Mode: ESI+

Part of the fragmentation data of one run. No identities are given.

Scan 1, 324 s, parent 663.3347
{215.128, 8}
{227.129, 15}
{249.107, 10}
{437.216, 10}
{475.229, 12}
{503.258, 7}
{652.373, 8}
{660.372, 14}
{661.372, 17}
{663.340, 100}

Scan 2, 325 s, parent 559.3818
{171.102, 10}
{189.109, 7}
{203.176, 10}
{215.136, 9}
{245.137, 9}
{353.245, 8}
{543.314, 11}
{557.304, 12}
{557.358, 23}
{559.380, 100}

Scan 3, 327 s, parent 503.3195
{163.113, 7}
{177.122, 8}
{195.128, 7}
{345.200, 7}
{347.258, 6}
{500.273, 9}
{500.779, 7}
{501.306, 21}
{501.394, 8}
{503.318, 100}

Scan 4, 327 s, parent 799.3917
{215.124, 35}
{227.129, 50}
{249.036, 30}
{469.148, 32}
{795.425, 32}
{796.455, 35}
{797.372, 33}
{797.439, 38}
{797.507, 29}
{799.389, 100}

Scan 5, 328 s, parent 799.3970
{184.074, 46}
{215.129, 30}
{243.028, 41}
{261.040, 54}
{317.069, 21}
{795.454, 23}
{796.446, 22}
{796.517, 28}
{797.432, 40}
{799.393, 100}

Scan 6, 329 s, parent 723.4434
{211.111, 9}
{259.153, 12}
{719.926, 19}
{720.445, 21}
{720.892, 10}
{720.939, 13}
{721.425, 38}
{721.510, 13}
{721.897, 16}
{723.445, 100}

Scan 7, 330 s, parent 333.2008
{111.081, 43}
{134.954, 41}
{149.127, 45}
{174.075, 40}
{208.155, 40}
{235.110, 43}
{297.238, 49}
{331.197, 60}
{331.228, 41}
{331.340, 100}

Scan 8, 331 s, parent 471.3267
{230.117, 12}
{315.212, 11}
{319.222, 11}
{339.222, 14}
{423.184, 10}
{455.295, 12}
{468.306, 11}
{469.280, 10}
{469.313, 24}
{471.329, 100}

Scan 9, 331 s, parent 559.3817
{125.095, 4}
{143.105, 2}
{227.127, 2}
{497.327, 2}
{540.340, 3}
{556.347, 3}
{557.272, 3}
{557.323, 5}
{557.364, 13}
{559.382, 100}

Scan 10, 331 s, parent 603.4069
{125.100, 4}
{171.100, 4}
{227.131, 3}
{249.039, 3}
{277.211, 3}
{339.248, 3}
{600.364, 6}
{601.328, 4}
{601.390, 14}
{603.407, 100}

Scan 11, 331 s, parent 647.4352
{89.059, 6}
{155.144, 4}
{215.125, 5}
{227.126, 4}
{609.415, 5}
{644.010, 5}
{644.393, 8}
{645.371, 11}
{645.411, 9}
{647.433, 100}

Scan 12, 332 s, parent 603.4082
{125.094, 3}
{145.101, 3}
{189.114, 3}
{269.050, 3}
{397.228, 3}
{415.229, 7}
{600.371, 9}
{601.361, 11}
{601.841, 6}
{603.407, 100}

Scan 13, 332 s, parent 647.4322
{89.058, 7}
{409.237, 5}
{471.291, 5}
{627.431, 6}
{643.869, 7}
{644.009, 7}
{644.372, 8}
{645.390, 18}
{645.854, 12}
{647.434, 100}

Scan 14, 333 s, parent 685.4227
{89.060, 25}
{215.131, 19}
{663.827, 16}
{682.378, 31}
{682.429, 22}
{682.900, 22}
{683.318, 16}
{683.387, 67}
{683.906, 18}
{685.420, 100}

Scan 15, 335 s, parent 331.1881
{120.088, 4}
{141.126, 4}
{220.058, 4}
{264.876, 6}
{268.134, 4}
{304.877, 4}
{312.114, 4}
{315.222, 6}
{329.178, 5}
{331.189, 100}

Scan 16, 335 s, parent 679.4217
{184.071, 7}
{191.109, 7}
{193.119, 7}
{233.155, 7}
{249.038, 6}
{491.319, 9}
{676.354, 12}
{676.407, 10}
{677.367, 19}
{679.418, 100}

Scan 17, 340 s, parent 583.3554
{261.039, 17}
{307.260, 37}
{558.013, 12}
{569.336, 12}
{571.343, 18}
{580.346, 35}
{580.846, 19}
{581.344, 49}
{581.848, 13}
{583.357, 100}

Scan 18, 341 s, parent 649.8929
{133.085, 26}
{307.263, 23}
{453.271, 15}
{646.378, 27}
{646.885, 22}
{647.358, 36}
{647.435, 34}
{647.878, 28}
{648.379, 37}
{649.899, 100}

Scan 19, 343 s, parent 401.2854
{115.959, 57}
{133.968, 31}
{282.279, 25}
{346.992, 22}
{356.997, 59}
{366.999, 48}
{368.002, 24}
{376.997, 31}
{378.006, 23}
{401.287, 100}

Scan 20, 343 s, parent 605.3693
{245.226, 9}
{263.233, 12}
{307.267, 16}
{308.267, 12}
{321.245, 13}
{602.361, 32}
{602.856, 15}
{603.389, 33}
{603.855, 12}
{605.370, 100}

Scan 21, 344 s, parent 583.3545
{133.089, 13}
{149.135, 9}
{307.261, 34}
{558.005, 10}
{580.346, 17}
{580.395, 8}
{580.846, 20}
{581.358, 34}
{581.844, 16}
{583.353, 100}

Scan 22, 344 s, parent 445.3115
{133.088, 7}
{137.057, 7}
{163.113, 9}
{220.968, 17}
{257.171, 5}
{334.151, 6}
{417.851, 5}
{419.182, 9}
{443.224, 6}
{445.313, 100}

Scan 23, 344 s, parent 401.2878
{115.959, 52}
{133.972, 13}
{246.919, 12}
{282.279, 12}
{356.991, 19}
{358.003, 13}
{366.997, 28}
{368.001, 13}
{377.005, 37}
{401.290, 100}

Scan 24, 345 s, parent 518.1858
{144.961, 34}
{167.973, 71}
{184.070, 100}
{205.956, 40}
{229.975, 37}
{307.266, 37}
{362.069, 42}
{515.316, 45}
{515.354, 44}
{516.310, 43}

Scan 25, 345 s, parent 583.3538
{89.060, 6}
{233.084, 6}
{245.226, 5}
{307.261, 15}
{563.357, 6}
{580.346, 16}
{580.415, 6}
{580.845, 10}
{581.346, 24}
{583.355, 100}

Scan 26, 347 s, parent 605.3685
{133.087, 15}
{245.224, 12}
{307.261, 74}
{585.376, 15}
{602.355, 28}
{602.390, 34}
{602.861, 29}
{602.907, 12}
{603.362, 31}
{605.372, 100}

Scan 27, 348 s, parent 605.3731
{307.264, 37}
{308.258, 10}
{585.375, 8}
{593.353, 10}
{602.366, 16}
{602.869, 23}
{603.360, 30}
{603.395, 34}
{603.847, 11}
{605.372, 100}

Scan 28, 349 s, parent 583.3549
{89.058, 8}
{245.225, 9}
{307.264, 37}
{308.267, 9}
{580.356, 17}
{580.852, 19}
{581.244, 6}
{581.350, 16}
{581.836, 7}
{583.358, 100}

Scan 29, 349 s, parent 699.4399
{89.060, 14}
{199.133, 10}
{215.128, 12}
{307.261, 13}
{667.408, 10}
{689.394, 14}
{696.924, 16}
{697.327, 11}
{697.401, 36}
{699.430, 100}

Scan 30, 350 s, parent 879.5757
{184.069, 4}
{349.157, 3}
{835.863, 3}
{875.518, 7}
{876.250, 3}
{876.484, 4}
{877.437, 5}
{877.484, 7}
{877.547, 15}
{879.566, 100}

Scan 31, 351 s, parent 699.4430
{99.080, 10}
{171.102, 9}
{205.013, 10}
{307.267, 12}
{605.420, 14}
{679.390, 10}
{696.384, 14}
{697.349, 13}
{697.421, 34}
{699.441, 100}

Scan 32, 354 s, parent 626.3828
{247.931, 3}
{290.926, 4}
{323.258, 5}
{476.993, 3}
{541.007, 5}
{622.029, 8}
{623.032, 100}
{623.368, 3}
{624.033, 29}
{626.376, 15}

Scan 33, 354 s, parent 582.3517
{139.113, 10}
{169.118, 10}
{177.110, 11}
{177.155, 9}
{323.257, 30}
{558.008, 13}
{567.295, 20}
{579.338, 38}
{580.336, 34}
{582.349, 100}

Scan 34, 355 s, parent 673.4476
{89.060, 5}
{133.088, 3}
{307.263, 5}
{670.401, 32}
{670.904, 19}
{671.338, 6}
{671.397, 22}
{671.473, 4}
{671.886, 5}
{673.451, 100}

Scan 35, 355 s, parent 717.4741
{151.108, 6}
{215.128, 9}
{261.042, 5}
{421.232, 12}
{700.454, 5}
{713.448, 5}
{714.427, 23}
{714.931, 16}
{715.406, 11}
{717.475, 100}

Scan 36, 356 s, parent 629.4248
{249.041, 3}
{307.264, 6}
{323.253, 7}
{325.269, 3}
{626.376, 26}
{626.876, 14}
{627.401, 10}
{627.858, 4}
{627.887, 4}
{629.423, 100}

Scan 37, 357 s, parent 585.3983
{101.056, 2}
{323.250, 4}
{475.990, 2}
{566.339, 2}
{582.346, 16}
{582.846, 19}
{583.302, 2}
{583.360, 15}
{583.849, 4}
{585.398, 100}

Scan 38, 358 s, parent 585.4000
{89.058, 5}
{133.086, 6}
{199.107, 4}
{307.259, 5}
{323.258, 7}
{582.349, 30}
{582.849, 24}
{583.353, 29}
{583.851, 8}
{585.397, 100}

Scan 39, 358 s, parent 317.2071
{167.059, 10}
{189.133, 11}
{239.040, 11}
{255.211, 12}
{258.113, 12}
{261.044, 10}
{272.866, 13}
{310.890, 9}
{315.112, 11}
{317.210, 100}

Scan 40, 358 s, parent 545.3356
{357.227, 28}
{371.242, 50}
{383.212, 51}
{384.211, 23}
{401.214, 41}
{402.222, 24}
{527.320, 67}
{542.375, 69}
{543.299, 100}
{543.385, 30}

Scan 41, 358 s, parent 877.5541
{87.047, 7}
{89.059, 9}
{215.124, 11}
{283.153, 8}
{301.164, 10}
{539.394, 10}
{874.512, 9}
{875.501, 8}
{875.552, 8}
{877.547, 100}

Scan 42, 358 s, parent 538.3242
{133.083, 19}
{161.095, 21}
{227.202, 20}
{275.201, 22}
{323.255, 32}
{535.311, 60}
{535.811, 26}
{536.289, 22}
{536.326, 49}
{538.319, 100}

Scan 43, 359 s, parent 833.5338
{133.087, 55}
{227.130, 53}
{227.203, 49}
{818.512, 52}
{829.452, 59}
{829.965, 53}
{830.553, 71}
{831.465, 100}
{831.537, 65}
{831.583, 68}

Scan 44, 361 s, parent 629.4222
{215.128, 2}
{227.193, 2}
{307.263, 4}
{323.256, 2}
{626.380, 7}
{626.877, 4}
{627.381, 7}
{627.427, 3}
{627.890, 2}
{629.423, 100}

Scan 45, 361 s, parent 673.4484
{293.204, 2}
{307.264, 4}
{309.274, 3}
{467.311, 6}
{485.328, 5}
{654.414, 3}
{670.411, 6}
{671.402, 8}
{671.901, 3}
{673.450, 100}

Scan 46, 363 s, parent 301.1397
{111.117, 9}
{136.928, 5}
{139.028, 5}
{258.235, 5}
{277.101, 9}
{284.058, 6}
{292.683, 6}
{299.214, 9}
{299.271, 7}
{301.142, 100}

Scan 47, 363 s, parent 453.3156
{89.061, 6}
{133.083, 11}
{155.093, 5}
{179.109, 5}
{188.115, 5}
{227.200, 36}
{228.207, 5}
{320.847, 5}
{451.295, 11}
{453.314, 100}

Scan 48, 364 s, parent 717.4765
{123.118, 4}
{191.106, 4}
{227.127, 4}
{249.043, 4}
{307.266, 6}
{714.428, 5}
{714.941, 3}
{715.405, 5}
{715.478, 6}
{717.477, 100}

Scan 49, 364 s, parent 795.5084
{133.086, 1}
{184.071, 1}
{227.198, 3}
{791.498, 1}
{791.554, 2}
{792.453, 2}
{792.568, 1}
{793.472, 2}
{793.930, 1}
{795.508, 100}

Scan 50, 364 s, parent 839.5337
{227.202, 2}
{228.204, 3}
{639.352, 4}
{835.585, 2}
{836.492, 3}
{836.565, 4}
{837.494, 3}
{837.552, 2}
{837.985, 2}
{839.533, 100}

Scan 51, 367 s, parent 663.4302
{184.077, 3}
{187.138, 2}
{246.144, 2}
{307.260, 4}
{463.244, 4}
{639.591, 2}
{660.383, 4}
{661.395, 11}
{661.902, 9}
{663.431, 100}

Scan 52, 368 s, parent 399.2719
{115.958, 11}
{133.970, 5}
{345.990, 2}
{346.993, 2}
{356.995, 3}
{366.994, 10}
{367.995, 2}
{376.999, 8}
{377.999, 3}
{399.271, 100}

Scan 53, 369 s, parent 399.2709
{115.959, 15}
{133.969, 13}
{247.926, 7}
{346.991, 5}
{356.996, 12}
{357.991, 6}
{366.998, 22}
{376.998, 17}
{397.224, 5}
{399.271, 100}

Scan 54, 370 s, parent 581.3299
{276.139, 5}
{393.213, 12}
{432.241, 6}
{437.223, 11}
{555.294, 5}
{569.331, 6}
{578.369, 9}
{579.342, 13}
{579.387, 9}
{581.332, 100}

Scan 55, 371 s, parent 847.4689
{184.069, 22}
{215.130, 9}
{389.239, 9}
{497.300, 9}
{501.371, 9}
{659.387, 11}
{844.520, 11}
{845.006, 15}
{845.473, 20}
{847.464, 100}

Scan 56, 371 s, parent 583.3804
{89.057, 4}
{133.084, 7}
{307.262, 5}
{325.273, 10}
{393.219, 3}
{580.344, 12}
{580.841, 6}
{581.336, 21}
{581.859, 5}
{583.378, 100}

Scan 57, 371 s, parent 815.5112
{124.998, 5}
{184.073, 100}
{185.076, 6}
{186.077, 2}
{729.418, 3}
{811.965, 2}
{812.463, 2}
{813.487, 3}
{813.683, 19}
{815.512, 59}

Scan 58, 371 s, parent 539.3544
{81.068, 5}
{189.113, 4}
{227.136, 3}
{325.270, 3}
{519.322, 3}
{521.364, 3}
{536.318, 5}
{537.279, 4}
{537.336, 12}
{539.352, 100}

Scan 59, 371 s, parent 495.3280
{104.106, 30}
{124.999, 5}
{165.125, 4}
{184.072, 81}
{478.335, 6}
{479.321, 4}
{492.274, 5}
{492.795, 3}
{493.313, 12}
{495.328, 100}

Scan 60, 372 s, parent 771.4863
{89.058, 5}
{133.085, 3}
{184.074, 5}
{223.134, 3}
{307.263, 4}
{351.145, 3}
{685.381, 6}
{767.947, 4}
{769.474, 5}
{771.486, 100}

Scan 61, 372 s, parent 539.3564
{133.086, 5}
{135.078, 5}
{210.116, 5}
{299.256, 7}
{307.252, 6}
{325.272, 6}
{536.318, 11}
{536.820, 11}
{537.340, 28}
{539.353, 100}

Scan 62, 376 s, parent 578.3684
{89.061, 8}
{133.085, 9}
{144.076, 3}
{233.068, 5}
{323.250, 3}
{575.363, 10}
{575.414, 15}
{575.887, 7}
{576.388, 10}
{578.365, 100}

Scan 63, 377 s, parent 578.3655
{89.057, 9}
{155.099, 5}
{177.110, 5}
{333.191, 6}
{567.874, 5}
{575.359, 13}
{575.411, 28}
{575.869, 7}
{576.386, 12}
{578.363, 100}

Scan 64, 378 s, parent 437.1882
{266.077, 7}
{305.107, 5}
{307.113, 16}
{325.120, 7}
{396.163, 12}
{412.177, 9}
{414.170, 100}
{415.176, 25}
{416.172, 13}
{432.182, 9}

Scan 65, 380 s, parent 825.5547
{184.071, 1}
{821.601, 2}
{822.608, 2}
{825.555, 100}

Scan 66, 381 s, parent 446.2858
{89.059, 8}
{133.084, 9}
{177.112, 6}
{221.135, 2}
{351.196, 2}
{443.275, 6}
{443.332, 5}
{443.777, 11}
{444.274, 4}
{446.285, 100}

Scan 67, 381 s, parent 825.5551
{89.059, 1}
{184.072, 1}
{821.597, 2}
{822.605, 1}
{825.555, 100}

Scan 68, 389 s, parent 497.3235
{85.102, 8}
{89.059, 16}
{133.085, 18}
{134.088, 6}
{177.109, 9}
{481.261, 7}
{494.313, 16}
{494.814, 12}
{495.319, 6}
{497.323, 100}

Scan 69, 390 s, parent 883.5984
{227.126, 1}
{277.104, 1}
{879.648, 4}
{880.514, 2}
{880.646, 3}
{881.476, 2}
{881.570, 2}
{881.637, 1}
{882.012, 1}
{883.597, 100}

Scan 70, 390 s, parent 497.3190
{89.059, 13}
{133.084, 14}
{166.088, 6}
{177.111, 11}
{184.076, 4}
{205.014, 4}
{494.307, 11}
{494.814, 9}
{495.313, 5}
{497.320, 100}

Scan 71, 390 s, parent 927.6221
{163.118, 1}
{205.022, 1}
{247.017, 1}
{323.255, 1}
{376.144, 1}
{923.578, 1}
{923.673, 3}
{924.010, 1}
{925.583, 1}
{927.623, 100}

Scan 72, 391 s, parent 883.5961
{249.042, 2}
{879.564, 1}
{879.638, 4}
{880.521, 1}
{880.629, 2}
{881.536, 1}
{881.594, 2}
{881.640, 2}
{882.027, 1}
{883.597, 100}

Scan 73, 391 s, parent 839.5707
{89.061, 1}
{147.119, 1}
{167.103, 1}
{184.072, 2}
{497.283, 1}
{835.617, 1}
{836.649, 1}
{837.509, 2}
{837.599, 2}
{839.571, 100}

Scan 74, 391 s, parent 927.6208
{199.131, 2}
{307.264, 1}
{790.994, 1}
{923.570, 2}
{923.664, 3}
{924.537, 1}
{924.593, 1}
{925.535, 2}
{925.610, 2}
{927.624, 100}

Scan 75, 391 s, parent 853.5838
{85.098, 1}
{89.059, 2}
{849.547, 3}
{849.648, 1}
{850.037, 2}
{850.508, 2}
{850.553, 4}
{851.507, 2}
{851.553, 3}
{853.585, 100}

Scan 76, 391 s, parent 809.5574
{125.000, 2}
{184.073, 47}
{215.120, 1}
{307.264, 1}
{805.529, 8}
{805.603, 2}
{806.529, 10}
{807.447, 2}
{807.554, 5}
{809.560, 100}

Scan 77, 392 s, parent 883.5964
{527.331, 1}
{839.477, 1}
{879.580, 1}
{879.642, 1}
{880.059, 1}
{880.658, 2}
{881.514, 1}
{881.566, 1}
{881.639, 1}
{883.596, 100}

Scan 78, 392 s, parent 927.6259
{249.043, 1}
{425.142, 1}
{547.403, 1}
{730.392, 1}
{923.594, 1}
{923.670, 2}
{924.549, 2}
{924.660, 1}
{925.551, 2}
{927.622, 100}

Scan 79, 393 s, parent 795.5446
{184.073, 2}
{373.190, 1}
{729.934, 1}
{791.491, 1}
{791.591, 1}
{792.458, 1}
{793.482, 1}
{793.534, 1}
{793.580, 1}
{795.544, 100}

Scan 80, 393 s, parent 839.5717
{89.056, 1}
{184.074, 3}
{465.231, 1}
{835.537, 1}
{835.622, 1}
{835.989, 1}
{836.575, 1}
{836.628, 1}
{837.559, 1}
{839.571, 100}

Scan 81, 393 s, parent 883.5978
{89.061, 1}
{97.103, 1}
{133.087, 1}
{525.294, 1}
{879.609, 1}
{879.650, 2}
{880.646, 2}
{881.073, 1}
{881.507, 1}
{883.597, 100}

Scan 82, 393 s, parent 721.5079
{89.060, 2}
{184.070, 1}
{274.170, 1}
{696.400, 2}
{717.482, 2}
{718.473, 14}
{718.941, 1}
{719.436, 3}
{719.491, 3}
{721.507, 100}

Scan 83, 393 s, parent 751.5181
{713.372, 1}
{747.469, 1}
{747.559, 1}
{747.603, 1}
{748.403, 1}
{748.457, 1}
{748.565, 1}
{749.444, 2}
{749.513, 2}
{751.518, 100}

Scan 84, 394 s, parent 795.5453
{177.111, 1}
{184.070, 1}
{729.947, 1}
{791.502, 1}
{791.590, 3}
{792.496, 1}
{792.594, 1}
{793.480, 1}
{793.540, 1}
{795.543, 100}

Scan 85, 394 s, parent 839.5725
{89.058, 1}
{133.086, 1}
{184.073, 2}
{249.042, 1}
{835.517, 1}
{835.620, 3}
{836.504, 1}
{836.625, 1}
{837.559, 1}
{839.570, 100}

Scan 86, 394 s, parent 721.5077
{177.109, 1}
{184.076, 2}
{249.038, 2}
{717.480, 1}
{718.474, 4}
{718.929, 2}
{719.440, 2}
{719.479, 5}
{719.903, 1}
{721.507, 100}

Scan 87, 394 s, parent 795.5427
{133.085, 1}
{184.072, 1}
{307.265, 1}
{791.508, 1}
{791.591, 2}
{791.995, 1}
{792.610, 1}
{793.510, 1}
{793.602, 1}
{795.544, 100}

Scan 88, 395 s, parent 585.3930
{89.061, 3}
{113.134, 1}
{133.084, 1}
{177.111, 3}
{221.135, 2}
{582.357, 2}
{582.870, 2}
{583.303, 1}
{583.382, 3}
{585.395, 100}

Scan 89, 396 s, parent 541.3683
{85.100, 6}
{133.086, 6}
{199.125, 5}
{227.126, 6}
{249.045, 7}
{283.259, 4}
{524.421, 4}
{538.334, 8}
{539.333, 9}
{541.364, 100}

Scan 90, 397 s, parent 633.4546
{89.059, 1}
{249.044, 1}
{608.339, 1}
{608.846, 1}
{609.848, 1}
{630.369, 2}
{630.424, 1}
{631.398, 1}
{631.445, 2}
{633.453, 100}

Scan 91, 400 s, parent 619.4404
{243.938, 4}
{245.936, 7}
{393.970, 7}
{413.979, 4}
{455.985, 5}
{475.992, 6}
{477.987, 7}
{540.005, 23}
{558.018, 5}
{619.440, 100}

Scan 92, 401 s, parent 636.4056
{85.099, 3}
{89.060, 6}
{133.085, 8}
{177.107, 3}
{184.072, 16}
{625.409, 2}
{633.454, 100}
{633.925, 8}
{634.456, 40}
{636.406, 68}

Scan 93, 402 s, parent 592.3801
{89.059, 9}
{133.084, 11}
{177.111, 5}
{395.363, 2}
{409.353, 3}
{413.377, 3}
{589.428, 85}
{589.893, 6}
{590.432, 38}
{592.380, 100}

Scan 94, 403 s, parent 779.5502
{205.013, 1}
{258.990, 1}
{775.490, 5}
{775.598, 2}
{775.993, 11}
{776.500, 6}
{776.990, 2}
{777.442, 2}
{777.533, 3}
{779.548, 100}

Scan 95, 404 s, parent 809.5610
{86.096, 1}
{125.000, 2}
{184.073, 38}
{185.077, 1}
{805.603, 1}
{807.469, 1}
{807.531, 1}
{809.559, 100}

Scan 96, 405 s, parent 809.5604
{124.999, 2}
{184.072, 27}
{185.073, 1}
{805.602, 2}
{806.494, 1}
{806.538, 1}
{806.605, 1}
{806.970, 1}
{807.487, 1}
{809.558, 100}

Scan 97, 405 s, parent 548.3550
{85.099, 3}
{89.058, 9}
{133.085, 5}
{177.113, 7}
{199.131, 2}
{545.356, 11}
{545.403, 48}
{545.854, 9}
{546.400, 23}
{548.353, 100}

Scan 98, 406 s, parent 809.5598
{85.102, 1}
{124.998, 1}
{184.073, 33}
{185.080, 3}
{805.501, 1}
{805.601, 2}
{807.531, 1}
{809.559, 100}

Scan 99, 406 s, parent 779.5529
{85.101, 1}
{184.072, 1}
{475.289, 1}
{630.356, 1}
{775.487, 3}
{775.997, 5}
{776.495, 2}
{776.602, 1}
{777.496, 1}
{779.550, 100}

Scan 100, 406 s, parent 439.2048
{89.060, 4}
{133.085, 5}
{309.128, 4}
{414.191, 7}
{416.188, 100}
{417.192, 24}
{418.190, 8}
{434.198, 9}
{435.205, 4}
{439.201, 4}

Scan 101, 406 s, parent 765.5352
{89.060, 1}
{184.073, 1}
{307.261, 1}
{761.485, 1}
{762.428, 1}
{762.579, 1}
{763.433, 1}
{763.476, 1}
{763.508, 1}
{765.533, 100}

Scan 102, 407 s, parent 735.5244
{89.060, 1}
{309.135, 1}
{425.298, 1}
{431.231, 1}
{731.462, 2}
{731.971, 6}
{732.475, 4}
{732.975, 2}
{733.487, 2}
{735.524, 100}

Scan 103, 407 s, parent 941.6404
{635.387, 1}
{937.628, 1}
{937.690, 3}
{938.690, 2}
{939.566, 1}
{939.633, 1}
{939.691, 1}
{941.638, 100}

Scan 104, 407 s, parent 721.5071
{133.086, 1}
{184.073, 1}
{703.410, 1}
{703.913, 1}
{718.442, 1}
{718.483, 1}
{718.561, 1}
{719.446, 1}
{719.491, 1}
{721.508, 100}

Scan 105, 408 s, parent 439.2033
{89.060, 16}
{133.084, 16}
{325.125, 6}
{398.177, 9}
{414.198, 5}
{416.188, 100}
{417.191, 27}
{418.194, 7}
{434.196, 11}
{439.208, 6}

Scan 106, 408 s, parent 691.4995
{89.058, 1}
{133.088, 2}
{249.041, 1}
{687.434, 2}
{687.942, 12}
{688.445, 8}
{688.942, 2}
{689.420, 1}
{689.477, 2}
{691.496, 100}

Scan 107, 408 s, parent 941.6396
{89.060, 1}
{90.064, 1}
{215.124, 1}
{937.583, 1}
{937.677, 1}
{938.564, 1}
{938.698, 2}
{939.529, 1}
{939.619, 1}
{941.638, 100}

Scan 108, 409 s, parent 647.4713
{89.058, 3}
{133.085, 2}
{160.045, 1}
{643.405, 1}
{643.917, 17}
{644.418, 14}
{644.878, 2}
{644.918, 3}
{645.434, 3}
{647.470, 100}

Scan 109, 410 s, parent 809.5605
{124.999, 1}
{184.072, 19}
{185.075, 1}
{805.606, 1}
{805.647, 1}
{806.007, 1}
{806.521, 1}
{806.605, 1}
{807.548, 1}
{809.560, 100}

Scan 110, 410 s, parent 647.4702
{133.084, 2}
{205.015, 1}
{283.263, 3}
{643.422, 2}
{643.915, 20}
{644.420, 10}
{644.918, 5}
{645.429, 2}
{645.469, 2}
{647.471, 100}

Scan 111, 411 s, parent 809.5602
{184.073, 13}
{185.076, 1}
{805.514, 1}
{805.603, 2}
{806.610, 1}
{809.560, 100}

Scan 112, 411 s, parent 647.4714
{89.058, 2}
{133.085, 1}
{205.014, 2}
{283.264, 2}
{293.068, 1}
{643.914, 17}
{644.420, 9}
{644.914, 3}
{645.429, 2}
{647.470, 100}

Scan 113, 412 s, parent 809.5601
{124.999, 1}
{184.072, 14}
{185.074, 1}
{805.517, 1}
{805.607, 2}
{806.610, 1}
{807.459, 1}
{809.560, 100}

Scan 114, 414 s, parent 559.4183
{89.060, 2}
{133.084, 3}
{177.111, 2}
{205.016, 1}
{283.264, 5}
{555.860, 3}
{556.364, 9}
{556.864, 3}
{557.364, 3}
{559.418, 100}

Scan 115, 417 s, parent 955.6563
{249.041, 1}
{259.153, 1}
{309.279, 1}
{852.481, 1}
{951.620, 3}
{951.692, 2}
{952.618, 3}
{952.708, 1}
{953.609, 1}
{955.654, 100}

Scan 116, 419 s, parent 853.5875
{133.086, 1}
{184.072, 1}
{849.635, 2}
{850.634, 1}
{851.566, 2}
{853.586, 100}

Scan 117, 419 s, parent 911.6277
{159.119, 1}
{249.042, 1}
{907.597, 5}
{907.670, 1}
{908.600, 4}
{909.598, 2}
{911.627, 100}

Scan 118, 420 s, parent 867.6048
{863.568, 2}
{863.650, 1}
{864.574, 2}
{864.627, 1}
{865.562, 1}
{865.584, 1}
{866.062, 1}
{867.602, 100}
